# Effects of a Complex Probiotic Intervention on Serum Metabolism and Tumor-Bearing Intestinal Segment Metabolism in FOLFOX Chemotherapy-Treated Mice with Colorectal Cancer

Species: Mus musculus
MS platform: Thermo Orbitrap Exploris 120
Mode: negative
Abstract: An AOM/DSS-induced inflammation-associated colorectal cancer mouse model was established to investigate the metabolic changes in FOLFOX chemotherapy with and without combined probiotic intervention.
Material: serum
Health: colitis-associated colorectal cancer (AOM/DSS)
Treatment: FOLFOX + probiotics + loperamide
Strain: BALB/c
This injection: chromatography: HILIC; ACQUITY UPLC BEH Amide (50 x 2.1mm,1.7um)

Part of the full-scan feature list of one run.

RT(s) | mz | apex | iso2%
75 | 931.506 | 1.4e5 | -
75 | 873.666 | 1.2e5 | -
75 | 331.478 | 1.2e5 | -
75 | 250.975 | 1.2e5 | -
75 | 976.682 | 1.2e5 | -
75 | 489.490 | 1.2e5 | -
75 | 661.327 | 1.1e5 | -
75 | 383.483 | 9.9e4 | -
75 | 445.320 | 9.3e4 | -
75 | 953.016 | 8.8e4 | -
76 | 836.006 | 7.5e5 | -
76 | 981.341 | 4.7e5 | 50
76 | 1016.677 | 4.5e5 | -
76 | 514.283 | 3.3e5 | -
76 | 1032.347 | 3.2e5 | -
76 | 730.000 | 2.9e5 | -
76 | 834.675 | 2.5e5 | -
76 | 782.338 | 2.4e5 | -
76 | 676.331 | 1.8e5 | -
76 | 660.661 | 1.6e5 | -
76 | 464.985 | 1.5e5 | -
76 | 941.014 | 1.4e5 | -
76 | 820.337 | 1.3e5 | -
76 | 550.661 | 1.2e5 | -
76 | 604.329 | 1.2e5 | -
76 | 621.997 | 1.2e5 | -
76 | 382.484 | 9.2e4 | -
76 | 694.331 | 8.7e4 | -
77 | 1051.346 | 6.1e5 | -
77 | 980.010 | 5.6e5 | -
77 | 144.969 | 3.0e5 | -
77 | 157.027 | 2.4e5 | -
77 | 515.991 | 2.3e5 | -
77 | 1147.263 | 1.4e5 | -
77 | 730.666 | 1.3e5 | -
77 | 624.659 | 1.2e5 | -
77 | 889.508 | 1.1e5 | -
77 | 123.949 | 2.2e5 | -
77 | 293.054 | 1.6e5 | -
77 | 500.986 | 1.5e5 | -
